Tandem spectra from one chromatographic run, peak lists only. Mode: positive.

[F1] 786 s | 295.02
mzs <- c(107.105, 149.114, 167.079, 180.155, 226.238, 231.095, 235.026, 237.036, 248.077, 248.977, 249.997, 251.028, 253.103, 259.147, 267.174, 276.207, 277.060, 278.033)
intensities <- c(6, 7, 13, 4, 5, 4, 7, 6, 7, 14, 9, 6, 5, 14, 7, 49, 100, 4)

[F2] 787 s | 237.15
mzs <- c(151.120, 159.066, 163.187, 165.144, 175.121, 177.067, 178.025, 179.028, 180.931, 190.996, 191.933, 193.106, 194.984, 201.149, 205.061, 209.040, 219.096)
intensities <- c(3, 5, 5, 3, 3, 17, 5, 7, 5, 14, 5, 6, 10, 4, 3, 8, 100)

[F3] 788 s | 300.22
mzs <- c(214.051, 240.147, 257.048, 282.102, 283.113)
intensities <- c(4, 100, 4, 24, 15)

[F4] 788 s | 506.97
mzs <- c(224.166, 235.133, 378.249, 424.909, 443.105, 445.156, 445.979, 453.193, 461.190, 462.204, 463.313, 470.147, 471.037, 478.822, 488.272, 489.154, 490.088, 498.455)
intensities <- c(6, 5, 6, 5, 10, 5, 5, 7, 16, 12, 8, 9, 33, 5, 91, 100, 6, 6)

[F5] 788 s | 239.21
mzs <- c(74.992, 157.088, 179.052, 180.943, 193.185, 194.112, 195.075, 197.071, 203.065, 206.999, 210.997, 221.073)
intensities <- c(14, 100, 8, 5, 5, 3, 4, 7, 7, 3, 7, 68)

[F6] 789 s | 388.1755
mzs <- c(191.011, 215.153, 227.224, 247.070, 321.034, 325.061, 332.132, 338.116, 339.095, 342.118, 352.213, 353.108, 356.064, 370.077, 371.014, 388.173)
intensities <- c(3, 7, 4, 83, 28, 4, 15, 5, 5, 6, 4, 57, 42, 100, 10, 10)

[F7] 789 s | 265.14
mzs <- c(179.033, 191.009, 201.155, 203.193, 205.146, 206.992, 219.028, 220.154, 221.051, 223.042, 229.073, 237.160, 247.082, 248.006)
intensities <- c(3, 4, 6, 5, 11, 5, 16, 4, 5, 8, 10, 7, 100, 6)

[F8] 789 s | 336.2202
mzs <- c(119.053, 119.883, 234.201, 235.205, 273.172, 275.086, 276.093, 277.105, 291.064, 292.075, 292.932, 294.236, 295.180, 301.153, 305.088, 318.236, 319.112, 320.147)
intensities <- c(4, 3, 5, 6, 4, 4, 11, 31, 14, 7, 3, 11, 40, 18, 8, 5, 100, 9)

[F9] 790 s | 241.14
mzs <- c(157.073, 158.066, 165.097, 177.041, 181.151, 195.075, 196.185, 205.154, 213.065, 222.985, 223.862)
intensities <- c(5, 17, 4, 3, 7, 9, 5, 13, 7, 100, 3)

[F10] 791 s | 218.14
mzs <- c(167.977, 174.147, 176.131, 176.934, 185.990, 190.071, 200.001, 201.019)
intensities <- c(10, 5, 4, 5, 7, 4, 23, 100)

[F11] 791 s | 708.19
mzs <- c(446.327, 490.283, 546.100, 570.901, 580.157, 626.216, 645.212, 648.226, 663.413, 664.102, 664.649, 668.383, 672.338, 689.164, 690.153, 691.156, 698.191, 699.221)
intensities <- c(4, 5, 4, 9, 5, 7, 5, 4, 13, 5, 16, 4, 23, 16, 100, 15, 5, 4)

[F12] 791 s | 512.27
mzs <- c(212.171, 384.453, 385.327, 431.128, 448.819, 450.250, 452.247, 457.831, 459.116, 467.305, 468.270, 476.169, 477.165, 480.277, 493.258, 494.145, 494.945, 503.302)
intensities <- c(4, 5, 6, 5, 6, 4, 5, 4, 5, 9, 8, 7, 23, 6, 7, 100, 94, 5)

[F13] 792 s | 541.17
mzs <- c(157.977, 261.105, 353.197, 395.317, 413.275, 477.095, 478.251, 479.032, 481.046, 487.232, 495.092, 496.254, 497.288, 505.158, 522.223, 523.098, 524.164, 531.805)
intensities <- c(10, 11, 7, 8, 64, 39, 13, 8, 15, 7, 16, 18, 17, 16, 44, 100, 21, 9)

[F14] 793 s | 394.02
mzs <- c(194.051, 234.108, 248.052, 249.030, 266.073, 357.059, 358.097, 375.205, 375.974, 377.072)
intensities <- c(8, 5, 7, 18, 4, 3, 3, 21, 100, 7)

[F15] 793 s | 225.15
mzs <- c(123.028, 127.993, 130.025, 164.989, 167.039, 179.078, 183.032, 183.872, 189.089, 196.989, 207.073, 207.922, 210.191)
intensities <- c(3, 6, 3, 9, 5, 13, 6, 3, 9, 8, 100, 4, 4)

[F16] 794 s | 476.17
mzs <- c(166.089, 207.040, 217.068, 246.126, 290.194, 330.267, 331.149, 334.099, 348.210, 349.200, 429.057, 431.079, 432.283, 439.125, 440.105, 457.108, 458.182, 459.108)
intensities <- c(11, 18, 21, 13, 43, 76, 12, 12, 53, 60, 9, 16, 10, 13, 16, 60, 100, 29)

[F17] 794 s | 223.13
mzs <- c(134.961, 139.103, 145.187, 148.982, 151.042, 153.115, 159.051, 162.986, 165.051, 167.100, 176.933, 178.983, 180.981, 187.110, 195.057, 204.005, 205.053)
intensities <- c(3, 3, 5, 5, 7, 4, 3, 18, 19, 5, 20, 6, 11, 5, 10, 4, 100)

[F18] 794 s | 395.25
mzs <- c(139.981, 157.966, 250.176, 331.131, 333.137, 335.202, 349.159, 350.032, 351.253, 359.052, 377.147, 378.036, 386.099)
intensities <- c(6, 35, 6, 5, 6, 12, 12, 5, 5, 13, 100, 12, 6)

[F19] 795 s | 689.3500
mzs <- c(424.047, 526.389, 539.286, 543.127, 561.488, 604.076, 609.024, 628.298, 630.310, 644.404, 645.192, 652.919, 653.515, 654.260, 657.135, 670.038, 670.974, 671.749)
intensities <- c(6, 19, 8, 6, 10, 6, 6, 6, 7, 10, 26, 14, 6, 8, 5, 15, 100, 28)

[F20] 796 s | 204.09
mzs <- c(125.916, 137.996, 144.089, 148.095, 158.095, 162.031, 167.867, 172.043, 176.039, 185.986, 187.100)
intensities <- c(47, 7, 11, 3, 7, 9, 31, 16, 14, 100, 14)

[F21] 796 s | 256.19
mzs <- c(87.931, 129.983, 148.079, 149.962, 152.808, 156.168, 181.963, 210.122, 210.992, 212.167, 213.078, 220.113, 224.143, 226.079, 228.041, 238.055, 238.999, 247.207)
intensities <- c(6, 5, 6, 7, 6, 11, 5, 13, 14, 6, 5, 9, 17, 5, 13, 68, 100, 6)

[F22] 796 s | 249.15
mzs <- c(109.035, 140.029, 143.100, 144.963, 161.086, 162.963, 171.092, 174.979, 185.033, 188.990, 190.944, 192.999, 203.044, 207.078, 213.155, 221.155, 231.103, 232.061)
intensities <- c(4, 5, 4, 13, 4, 14, 5, 8, 21, 21, 6, 4, 29, 5, 11, 12, 100, 6)

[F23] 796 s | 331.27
mzs <- c(212.097, 225.060, 240.145, 245.185, 285.210, 286.077, 286.969, 295.051, 313.160, 314.013)
intensities <- c(8, 6, 5, 3, 12, 4, 4, 5, 100, 10)

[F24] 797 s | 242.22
mzs <- c(140.072, 141.024, 154.101, 168.147, 210.141, 214.204, 223.997, 224.956)
intensities <- c(100, 19, 78, 6, 54, 6, 21, 5)

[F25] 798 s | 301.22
mzs <- c(137.906, 174.059, 179.069, 240.214, 241.150, 259.063, 283.014)
intensities <- c(5, 6, 3, 100, 49, 5, 13)

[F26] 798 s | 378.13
mzs <- c(109.055, 126.062, 232.176, 233.139, 251.990, 269.935, 315.173, 331.183, 332.020, 333.063, 341.041, 341.994, 359.207, 360.103, 361.041)
intensities <- c(5, 9, 3, 10, 16, 6, 3, 3, 3, 5, 4, 4, 14, 100, 13)

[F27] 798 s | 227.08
mzs <- c(73.975, 90.897, 134.905, 149.018, 154.030, 154.910, 158.875, 168.086, 171.149, 181.002, 182.999, 191.057, 195.065, 199.165, 200.008, 208.163, 209.061, 210.173)
intensities <- c(4, 16, 25, 3, 26, 100, 3, 4, 5, 12, 3, 8, 5, 6, 54, 4, 91, 6)

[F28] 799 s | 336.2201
mzs <- c(117.025, 118.878, 160.962, 176.146, 190.098, 234.097, 250.158, 276.054, 294.101, 318.160)
intensities <- c(5, 13, 4, 5, 12, 17, 8, 33, 100, 13)

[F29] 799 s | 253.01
mzs <- c(106.993, 124.992, 167.095, 193.161, 195.046, 207.010, 217.083, 225.139, 234.129, 234.990)
intensities <- c(100, 26, 10, 7, 4, 10, 8, 5, 26, 91)

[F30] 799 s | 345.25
mzs <- c(179.161, 180.086, 193.148, 202.945, 219.172, 245.130, 264.239, 271.183, 275.291, 277.175, 299.181, 300.139, 301.228, 303.005, 309.072, 326.299, 327.091, 328.124)
intensities <- c(5, 5, 23, 5, 8, 5, 5, 6, 8, 27, 38, 6, 15, 5, 14, 7, 100, 17)

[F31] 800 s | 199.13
mzs <- c(82.894, 153.005, 157.931, 163.107, 181.043, 199.132)
intensities <- c(3, 7, 5, 6, 100, 22)

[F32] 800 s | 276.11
mzs <- c(186.047, 190.080, 199.038, 204.104, 216.050, 218.071, 230.020, 231.098, 232.026, 233.153, 234.070, 241.136, 244.010, 247.096, 248.091, 258.031, 259.064)
intensities <- c(4, 8, 3, 5, 7, 6, 12, 4, 5, 3, 13, 3, 14, 7, 17, 100, 7)

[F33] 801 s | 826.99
mzs <- c(447.436, 620.057, 639.441, 650.283, 715.693, 760.736, 762.191, 764.131, 765.737, 782.287, 783.351, 786.050, 790.222, 790.888, 808.178, 809.181, 809.781, 817.748)
intensities <- c(12, 14, 11, 11, 11, 11, 11, 24, 15, 31, 27, 11, 18, 17, 81, 100, 16, 26)

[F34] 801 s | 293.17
mzs <- c(163.152, 219.063, 229.155, 230.939, 233.018, 234.950, 246.193, 247.148, 248.103, 249.049, 251.185, 257.180, 261.199, 265.094, 274.203, 275.114, 275.987)
intensities <- c(3, 3, 6, 4, 8, 6, 5, 17, 5, 4, 6, 15, 3, 8, 13, 100, 9)

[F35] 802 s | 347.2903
mzs <- c(156.138, 174.220, 175.135, 214.155, 215.126)
intensities <- c(9, 100, 9, 89, 13)

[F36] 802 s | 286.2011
mzs <- c(159.919, 161.015, 226.160, 227.129, 241.123, 243.201, 245.192, 251.123, 259.049, 269.004, 270.052)
intensities <- c(9, 7, 86, 100, 5, 4, 5, 5, 6, 48, 4)

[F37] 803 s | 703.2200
mzs <- c(215.061, 320.291, 327.211, 543.382, 616.015, 621.150, 641.354, 658.221, 659.334, 666.978, 667.511, 680.142, 684.418, 685.136, 686.173, 688.981, 693.682, 694.894)
intensities <- c(8, 4, 4, 5, 4, 4, 4, 5, 6, 13, 6, 4, 29, 100, 12, 6, 8, 4)

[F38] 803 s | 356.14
mzs <- c(215.114, 282.104, 283.031, 284.103, 285.106, 292.159, 293.183, 295.040, 297.041, 310.185, 311.148, 312.275, 313.171, 320.292, 328.198, 337.163, 338.106, 339.089)
intensities <- c(4, 73, 100, 88, 17, 4, 4, 6, 4, 31, 9, 11, 4, 7, 8, 14, 52, 19)

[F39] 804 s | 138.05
mzs <- c(55.912, 82.046, 92.938, 95.943, 96.892, 109.995, 119.968, 120.985)
intensities <- c(9, 10, 8, 100, 46, 30, 81, 14)

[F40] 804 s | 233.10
mzs <- c(173.134, 176.891, 187.064, 190.032, 191.029, 205.145, 215.081, 217.152)
intensities <- c(5, 7, 7, 100, 6, 5, 18, 5)

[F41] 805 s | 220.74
mzs <- c(109.058, 126.985, 149.093, 161.117, 162.140, 163.137, 165.067, 174.203, 174.995, 176.046, 177.016, 177.994, 179.042, 192.085, 193.093, 202.045, 203.008, 203.975)
intensities <- c(5, 8, 7, 16, 7, 17, 6, 7, 17, 8, 15, 9, 17, 14, 12, 64, 100, 7)

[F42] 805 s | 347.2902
mzs <- c(156.071, 174.097, 214.180)
intensities <- c(12, 100, 100)

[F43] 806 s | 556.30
mzs <- c(261.101, 433.317, 511.377, 512.339, 519.808, 521.228, 537.195, 538.065, 539.090, 546.943)
intensities <- c(4, 6, 5, 3, 5, 16, 4, 38, 100, 6)

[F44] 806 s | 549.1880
mzs <- c(282.981, 421.320, 480.751, 487.252, 495.171, 499.063, 503.305, 504.193, 505.335, 512.209, 513.126, 514.157, 530.227, 531.055, 532.100, 540.141)
intensities <- c(4, 4, 3, 4, 4, 47, 4, 4, 5, 5, 9, 4, 16, 100, 9, 4)

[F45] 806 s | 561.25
mzs <- c(301.077, 327.213, 415.249, 429.108, 433.286, 434.151, 473.156, 474.212, 497.227, 500.303, 515.017, 516.091, 517.117, 525.131, 542.295, 543.179, 544.215, 561.246)
intensities <- c(9, 16, 11, 13, 36, 10, 52, 11, 10, 8, 8, 8, 10, 20, 39, 74, 15, 100)

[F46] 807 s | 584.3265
mzs <- c(217.037, 261.153, 304.992, 323.004, 389.011, 411.175, 433.127, 465.156, 477.133, 521.211, 539.115, 540.311, 541.185, 548.067, 549.013, 565.352, 566.134, 566.935)
intensities <- c(34, 39, 13, 17, 11, 10, 100, 8, 22, 84, 58, 11, 13, 12, 9, 12, 64, 41)

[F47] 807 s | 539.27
mzs <- c(172.930, 217.094, 261.126, 305.149, 323.138, 411.195, 433.142, 477.192, 478.744, 493.253, 493.962, 495.206, 496.124, 502.245, 503.154, 520.286, 521.097, 522.155)
intensities <- c(6, 15, 11, 7, 21, 5, 47, 16, 4, 5, 6, 7, 4, 5, 21, 14, 100, 24)

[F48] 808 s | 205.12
mzs <- c(83.077, 120.906, 123.007, 134.951, 144.945, 147.013, 149.031, 159.043, 161.044, 163.041, 177.039, 187.063, 187.956)
intensities <- c(3, 11, 6, 4, 6, 9, 6, 7, 4, 16, 7, 100, 6)

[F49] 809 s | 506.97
mzs <- c(233.117, 235.122, 309.041, 361.082, 378.305, 379.161, 443.248, 445.252, 460.123, 461.057, 462.120, 463.108, 470.132, 471.002, 474.883, 488.277, 489.092, 490.113)
intensities <- c(7, 31, 5, 15, 10, 8, 7, 5, 8, 17, 10, 12, 10, 16, 5, 79, 100, 7)

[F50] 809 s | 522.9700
mzs <- c(201.992, 394.120, 438.137, 458.951, 460.388, 461.232, 469.162, 476.152, 476.893, 478.110, 479.225, 486.234, 487.167, 490.160, 495.107, 504.260, 505.116, 506.090)
intensities <- c(4, 10, 4, 7, 4, 6, 5, 7, 6, 10, 10, 11, 18, 4, 4, 68, 100, 11)

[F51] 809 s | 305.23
mzs <- c(203.092, 230.189, 241.131, 243.019, 245.160, 249.097, 251.213, 259.050, 260.017, 261.053, 269.089, 273.095, 277.056, 287.101, 288.042)
intensities <- c(3, 9, 6, 3, 5, 3, 5, 17, 4, 8, 61, 5, 4, 100, 9)

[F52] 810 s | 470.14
mzs <- c(282.154, 324.123, 342.192, 410.091, 424.082, 433.086, 434.186, 435.117, 451.148, 452.223, 453.121)
intensities <- c(18, 17, 100, 9, 3, 3, 4, 3, 18, 36, 5)

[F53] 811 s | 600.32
mzs <- c(260.972, 293.123, 349.264, 367.145, 455.165, 472.182, 477.135, 521.263, 554.379, 556.210, 557.292, 558.569, 564.231, 565.198, 582.209, 583.057, 590.574, 591.211)
intensities <- c(14, 5, 31, 13, 22, 6, 9, 5, 7, 14, 5, 6, 19, 100, 94, 83, 10, 7)

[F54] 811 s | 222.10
mzs <- c(87.940, 102.137, 116.015, 129.994, 144.161, 148.018, 160.901, 162.063, 163.074, 163.982, 176.144, 178.126, 179.112, 179.992, 194.089, 202.957, 204.058, 204.876)
intensities <- c(18, 6, 9, 20, 6, 73, 5, 8, 5, 5, 9, 7, 7, 9, 9, 17, 100, 7)

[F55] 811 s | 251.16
mzs <- c(163.119, 191.021, 205.033, 209.147, 215.086, 223.051, 232.983, 234.059)
intensities <- c(4, 8, 9, 7, 15, 6, 100, 5)

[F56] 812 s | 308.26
mzs <- c(97.974, 115.952, 170.022, 184.050, 204.069, 238.010, 240.192, 250.129, 262.245, 263.103, 264.112, 265.169, 266.225, 272.058, 273.149, 280.180, 290.055, 291.072)
intensities <- c(34, 76, 19, 100, 9, 8, 15, 12, 10, 27, 7, 11, 17, 8, 7, 10, 90, 27)

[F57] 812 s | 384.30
mzs <- c(203.036, 303.230, 310.117, 313.954, 321.210, 324.250, 325.187, 338.087, 338.762, 339.301, 340.170, 340.984, 348.154, 349.109, 356.226, 357.189, 366.121, 367.089)
intensities <- c(5, 5, 5, 7, 13, 12, 5, 15, 6, 14, 11, 6, 10, 8, 6, 5, 100, 99)

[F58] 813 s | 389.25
mzs <- c(325.169, 327.232, 331.200, 343.156, 345.126, 353.136, 371.123, 372.081)
intensities <- c(4, 3, 7, 19, 7, 9, 100, 11)

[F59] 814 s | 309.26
mzs <- c(97.906, 115.888, 116.916, 170.006, 184.103, 185.041, 222.204, 223.130, 235.076, 240.098, 249.133, 263.127, 265.099, 266.184, 267.113, 273.092, 291.058, 292.065)
intensities <- c(26, 86, 11, 14, 87, 26, 18, 11, 7, 8, 9, 26, 8, 18, 9, 14, 100, 17)

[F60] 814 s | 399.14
mzs <- c(212.081, 231.060, 245.068, 246.081, 337.033, 339.121, 342.991, 353.097, 355.225, 363.155, 366.995, 380.179, 381.058, 382.015)
intensities <- c(3, 4, 100, 9, 3, 3, 15, 8, 9, 5, 3, 3, 39, 3)

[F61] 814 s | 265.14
mzs <- c(155.085, 163.036, 165.103, 177.069, 181.010, 187.139, 191.128, 203.150, 205.110, 207.079, 219.033, 221.097, 223.214, 229.073, 235.144, 237.135, 247.027)
intensities <- c(5, 3, 5, 4, 7, 4, 3, 4, 4, 4, 14, 8, 6, 10, 3, 8, 100)

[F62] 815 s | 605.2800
mzs <- c(301.287, 345.267, 459.081, 460.200, 473.215, 474.301, 477.183, 478.162, 517.166, 544.218, 561.185, 562.397, 568.235, 569.182, 586.163, 587.087, 588.279, 595.699)
intensities <- c(7, 16, 13, 6, 31, 7, 62, 19, 11, 9, 7, 12, 6, 14, 6, 100, 24, 7)

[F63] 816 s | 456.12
mzs <- c(159.995, 221.063, 250.066, 268.253, 310.266, 328.112, 375.342, 392.939, 396.166, 410.143, 411.210, 419.342, 420.139, 421.345, 428.375, 437.218, 438.106, 439.037)
intensities <- c(5, 6, 6, 18, 27, 100, 4, 6, 16, 5, 9, 9, 7, 7, 5, 44, 78, 23)

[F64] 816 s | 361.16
mzs <- c(283.048, 296.981, 301.225, 303.245, 315.179, 316.156, 317.100, 325.133, 329.161, 333.180, 342.276, 343.106, 344.076, 361.164)
intensities <- c(4, 5, 4, 3, 18, 7, 12, 17, 4, 5, 24, 100, 7, 6)

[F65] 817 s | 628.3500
mzs <- c(305.071, 433.260, 477.092, 497.157, 500.265, 521.410, 565.166, 565.995, 567.452, 569.159, 583.153, 584.176, 592.109, 592.789, 596.620, 610.102, 610.942, 618.710)
intensities <- c(28, 10, 15, 6, 7, 6, 68, 9, 8, 7, 12, 8, 14, 10, 6, 100, 46, 10)

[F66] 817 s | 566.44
mzs <- c(211.263, 228.109, 339.165, 368.119, 444.284, 484.974, 507.291, 511.945, 521.375, 522.255, 523.324, 530.272, 531.208, 534.075, 538.251, 548.091, 548.977, 550.251)
intensities <- c(4, 100, 17, 4, 4, 6, 4, 5, 4, 7, 8, 12, 13, 4, 3, 58, 32, 4)

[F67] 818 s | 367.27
mzs <- c(116.981, 174.930, 232.052, 233.014, 251.067, 292.840, 303.251, 308.998, 321.014, 322.071, 323.231, 324.220, 331.168, 332.218, 340.125, 348.351, 349.061, 350.081)
intensities <- c(8, 21, 6, 24, 5, 4, 6, 5, 13, 6, 6, 5, 15, 4, 8, 8, 100, 28)

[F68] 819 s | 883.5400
mzs <- c(574.440, 667.125, 740.547, 753.251, 770.396, 811.799, 821.546, 838.674, 839.481, 841.427, 846.856, 847.407, 848.222, 851.415, 865.266, 866.021, 866.559, 868.878)
intensities <- c(6, 6, 6, 7, 9, 5, 7, 12, 70, 7, 9, 8, 12, 6, 100, 5, 28, 5)

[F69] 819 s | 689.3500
mzs <- c(526.546, 561.320, 573.385, 608.497, 610.137, 611.620, 619.208, 627.259, 629.987, 634.901, 643.493, 653.203, 656.313, 659.102, 670.466, 671.226, 672.113, 674.745)
intensities <- c(5, 9, 4, 9, 6, 5, 5, 5, 5, 5, 6, 15, 7, 4, 28, 100, 19, 8)

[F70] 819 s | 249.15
mzs <- c(145.035, 185.097, 187.064, 189.046, 190.990, 203.032, 206.993, 213.133, 221.039, 231.055)
intensities <- c(5, 6, 5, 10, 8, 23, 5, 8, 6, 100)

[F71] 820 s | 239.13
mzs <- c(125.021, 137.059, 153.096, 161.001, 179.016, 180.980, 193.007, 196.989, 203.049, 210.984, 221.050)
intensities <- c(4, 8, 7, 4, 11, 5, 9, 20, 5, 6, 100)

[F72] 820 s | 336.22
mzs <- c(117.044, 118.968, 160.858, 176.113, 190.081, 234.092, 250.177, 276.079, 290.108, 291.076, 294.150, 300.171, 318.162, 319.088)
intensities <- c(6, 6, 5, 3, 15, 22, 8, 59, 4, 5, 100, 4, 34, 18)

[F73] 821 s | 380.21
mzs <- c(115.900, 117.001, 119.006, 160.972, 190.030, 202.142, 220.215, 234.160, 276.133, 294.127, 334.186, 335.082, 338.152, 344.934, 362.064, 363.028)
intensities <- c(9, 4, 10, 6, 15, 4, 5, 29, 100, 8, 5, 4, 68, 5, 29, 11)

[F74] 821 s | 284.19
mzs <- c(220.115, 224.093, 238.168, 239.058, 240.236, 241.045, 248.074, 249.233, 256.068, 266.049, 266.980)
intensities <- c(4, 4, 12, 100, 7, 5, 4, 4, 7, 58, 17)

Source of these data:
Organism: Spheciospongia vesparium
MS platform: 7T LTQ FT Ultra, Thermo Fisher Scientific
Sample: material: seawater dissolved organic matter extract; setting: near-shore hard bottom reef; treatment: exhalent seawater; method: reverse phase LC, positive ESI, FT-ICR
Data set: MetaboLights MTBLS281 - GNPS Sponge exhalent seawater contains a unique chemical profile of dissolved organic matter
